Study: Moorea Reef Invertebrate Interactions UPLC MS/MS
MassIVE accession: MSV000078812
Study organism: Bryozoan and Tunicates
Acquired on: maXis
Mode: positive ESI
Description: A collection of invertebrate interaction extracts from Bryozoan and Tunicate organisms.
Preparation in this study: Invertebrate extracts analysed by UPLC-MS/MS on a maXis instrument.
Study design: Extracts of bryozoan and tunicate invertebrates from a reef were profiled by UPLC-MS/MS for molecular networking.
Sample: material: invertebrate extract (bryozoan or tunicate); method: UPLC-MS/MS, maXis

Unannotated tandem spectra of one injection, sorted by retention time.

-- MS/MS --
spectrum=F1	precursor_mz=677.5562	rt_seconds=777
168.078 <133>
200.950 <285>
219.067 <146>
226.950 <358>
243.940 <146>
270.971 <174>
271.049 <142>
282.287 <136>
311.294 <139>
362.934 <165>
380.135 <155>
430.909 <149>
607.537 <127>
673.942 <133>
674.511 <130>
674.639 <199>
675.585 <212>
677.547 <1000>

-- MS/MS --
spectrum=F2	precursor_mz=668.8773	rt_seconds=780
135.116 <170>
216.921 <183>
226.950 <1000>
256.967 <159>
259.922 <166>
275.096 <159>
294.928 <183>
313.277 <145>
362.923 <201>
367.103 <149>
396.380 <163>
430.915 <415>
465.216 <197>
466.101 <142>
498.915 <142>
616.657 <149>
665.565 <163>
666.454 <187>

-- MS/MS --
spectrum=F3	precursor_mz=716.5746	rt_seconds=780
146.986 <386>
158.964 <264>
175.042 <244>
184.073 <579>
226.956 <1000>
242.930 <284>
339.285 <467>
341.311 <244>
354.770 <228>
362.926 <289>
363.934 <254>
376.137 <223>
379.921 <300>
531.477 <254>
648.592 <386>
655.469 <568>
656.461 <234>
714.531 <259>

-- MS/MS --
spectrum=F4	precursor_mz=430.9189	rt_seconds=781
137.138 <92>
158.964 <1000>
159.973 <101>
160.969 <117>
176.973 <92>
178.140 <119>
217.041 <110>
226.948 <480>
252.754 <94>
296.319 <96>
298.345 <159>
311.293 <157>
313.295 <103>
371.215 <103>
374.299 <112>
429.280 <96>
429.316 <96>
429.379 <96>

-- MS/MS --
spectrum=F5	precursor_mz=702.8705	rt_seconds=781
98.101 <58>
126.081 <60>
135.001 <53>
156.078 <53>
226.951 <1000>
227.962 <56>
247.119 <53>
254.293 <55>
294.939 <222>
309.207 <58>
328.706 <68>
362.927 <401>
430.916 <196>
631.534 <104>
633.535 <68>
639.538 <104>
674.232 <64>
700.573 <78>

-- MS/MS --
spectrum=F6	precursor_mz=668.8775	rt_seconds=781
158.963 <507>
176.995 <296>
212.964 <275>
226.950 <1000>
227.954 <345>
230.989 <338>
261.171 <282>
311.253 <352>
327.010 <282>
362.928 <563>
364.269 <296>
400.174 <275>
430.916 <662>
498.892 <331>
501.455 <352>
605.498 <289>
665.562 <310>
666.629 <338>

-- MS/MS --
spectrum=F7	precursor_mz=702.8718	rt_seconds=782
91.983 <49>
138.981 <58>
158.962 <151>
184.073 <51>
226.951 <1000>
227.953 <63>
228.958 <75>
294.938 <61>
354.994 <50>
362.923 <400>
363.931 <136>
430.907 <144>
430.951 <49>
483.980 <50>
585.560 <54>
599.562 <55>
631.517 <94>
632.530 <122>

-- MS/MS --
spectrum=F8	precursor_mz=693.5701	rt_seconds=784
150.889 <209>
184.072 <1000>
216.918 <377>
226.952 <299>
252.086 <213>
327.225 <234>
327.295 <275>
352.897 <418>
362.925 <344>
380.325 <217>
420.880 <234>
447.910 <221>
488.874 <250>
538.608 <262>
570.878 <238>
628.558 <373>
691.464 <217>
693.561 <713>

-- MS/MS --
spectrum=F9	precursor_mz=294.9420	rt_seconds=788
77.292 <264>
90.978 <648>
158.962 <1000>
255.165 <66>

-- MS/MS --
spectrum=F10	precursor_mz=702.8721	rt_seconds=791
158.964 <150>
184.071 <42>
226.951 <1000>
227.953 <42>
228.956 <58>
294.937 <163>
362.925 <400>
363.929 <43>
430.912 <144>
431.916 <59>

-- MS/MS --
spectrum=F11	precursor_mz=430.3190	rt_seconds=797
158.970 <403>
183.925 <419>
214.912 <612>
218.907 <442>
232.927 <612>
245.144 <426>
250.938 <473>
253.152 <434>
302.195 <465>
310.193 <465>
311.224 <426>
321.205 <465>
327.880 <915>
343.199 <1000>
364.390 <426>
413.294 <488>
420.747 <450>
430.313 <760>

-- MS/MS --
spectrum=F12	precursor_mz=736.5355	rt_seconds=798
53.006 <98>
121.104 <105>
135.118 <111>
145.099 <107>
184.072 <474>
198.134 <100>
201.158 <96>
263.289 <93>
281.302 <96>
293.281 <194>
359.257 <1000>
360.258 <210>
360.312 <132>
378.273 <207>
452.312 <114>
454.798 <105>
596.496 <141>
676.459 <123>

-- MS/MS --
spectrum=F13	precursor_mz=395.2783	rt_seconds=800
184.073 <457>
239.816 <284>
245.140 <320>
282.167 <289>
284.004 <315>
285.185 <579>
301.187 <345>
303.186 <279>
312.970 <279>
324.242 <350>
348.849 <365>
351.293 <289>
351.909 <279>
367.196 <1000>
376.756 <477>
386.274 <482>
393.260 <294>
395.273 <401>

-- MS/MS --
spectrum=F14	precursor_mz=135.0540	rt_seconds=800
106.066 <315>
120.077 <83>
121.090 <1000>
122.086 <343>

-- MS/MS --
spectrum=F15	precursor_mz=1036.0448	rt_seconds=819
115.036 <513>
779.876 <316>
883.551 <253>
886.024 <114>
891.640 <158>
899.222 <240>
902.505 <285>
909.132 <196>
917.668 <222>
922.609 <228>
940.609 <171>
943.985 <1000>
944.048 <367>
944.987 <456>
945.061 <209>
946.982 <108>
948.660 <222>
978.523 <63>

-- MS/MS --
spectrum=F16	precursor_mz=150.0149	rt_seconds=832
116.930 <1000>
125.075 <571>
133.075 <593>
133.977 <549>
134.950 <385>
135.107 <472>
